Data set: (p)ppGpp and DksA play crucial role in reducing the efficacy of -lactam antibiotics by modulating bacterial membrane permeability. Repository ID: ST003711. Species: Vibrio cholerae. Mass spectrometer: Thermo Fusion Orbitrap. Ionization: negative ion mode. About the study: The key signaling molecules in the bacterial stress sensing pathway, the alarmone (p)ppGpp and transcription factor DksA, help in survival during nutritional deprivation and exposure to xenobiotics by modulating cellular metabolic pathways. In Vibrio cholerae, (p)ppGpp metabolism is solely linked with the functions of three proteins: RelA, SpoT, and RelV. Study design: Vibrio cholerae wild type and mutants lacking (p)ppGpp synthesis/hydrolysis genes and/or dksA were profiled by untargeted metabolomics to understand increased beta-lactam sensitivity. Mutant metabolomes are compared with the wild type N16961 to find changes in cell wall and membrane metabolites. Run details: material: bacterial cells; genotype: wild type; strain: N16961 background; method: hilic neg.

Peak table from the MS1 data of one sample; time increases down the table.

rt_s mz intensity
1287 328.9007 6.3e3
1287 630.5219 5.6e3
1287 534.6462 5.0e3
1289 169.8770 7.6e3
1289 378.7052 5.7e3
1289 444.6250 5.7e3
1289 88.0038 5.2e3
1292 472.6066 1.6e4
1292 82.0296 4.9e3
1294 548.5367 9.8e3
1294 618.4747 7.0e3
1294 194.9059 5.5e3
1294 610.5187 5.0e3
1296 456.6325 1.2e4
1296 719.4879 9.7e3
1298 470.6093 2.0e4
1298 123.0562 5.6e3
1298 80.9166 5.0e3
1298 470.6667 5.0e3
1299 169.8770 7.3e3
1299 71.0136 6.2e3
1301 390.6616 1.8e4
1301 296.7598 1.1e4
1301 354.8201 9.5e3
1301 606.4955 9.1e3
1301 568.5864 8.3e3
1301 296.9189 6.0e3
1301 376.6842 5.8e3
1303 454.6349 1.2e4
1303 622.4692 7.2e3
1305 94.9249 4.8e4
1305 134.9444 5.7e3
1305 85.0041 5.2e3
1306 256.8431 6.6e3
1306 554.6102 6.2e3
1306 674.4392 6.1e3
1306 78.9187 5.9e3
1306 136.9967 5.8e3
1306 540.5226 5.5e3
1306 341.7500 5.2e3
1308 544.5419 1.3e4
1308 604.4984 1.1e4
1308 664.4552 5.9e3
1308 131.0712 5.8e3
1308 544.5995 5.4e3
1308 480.6773 5.3e3
1310 101.9807 6.7e3
1310 177.8447 4.9e3
1310 167.9832 4.9e3
1312 682.4253 5.2e3
1314 193.8156 8.5e3
1314 658.4661 6.2e3
1314 612.4857 5.3e3
1314 209.8535 5.1e3
1315 450.6169 8.8e3
1315 311.2958 5.2e3
1315 534.5318 5.2e3
1315 121.0391 5.0e3
1317 752.3638 8.5e3
1317 143.9912 6.1e3
1317 330.7757 5.4e3
1317 266.8720 5.0e3
1321 201.8020 1.5e4
1321 157.0519 5.2e3
1322 392.6585 8.5e3
1328 828.2938 6.0e3
1328 131.0712 5.9e3
1329 416.8476 6.3e3
1335 154.0369 4.9e3
1337 127.0763 7.1e3
1337 156.0012 5.2e3
1338 828.2940 7.0e3
1338 433.6486 5.7e3
1338 250.8271 5.4e3
1342 674.4085 6.4e3
1344 169.8770 6.7e3
1344 284.8062 5.4e3
1345 726.4524 5.2e3
1345 370.8515 5.1e3
1349 85.9994 4.9e3
1351 470.5801 5.0e3
1351 560.6153 4.9e3
1354 243.0063 6.4e3
1354 296.9188 5.9e3
1356 145.0869 5.0e3
1358 125.9287 4.9e3
1361 169.8769 8.3e3
1361 209.8535 4.9e3
1363 224.9784 4.9e3
1367 432.7660 5.6e3
1370 258.8588 5.3e3
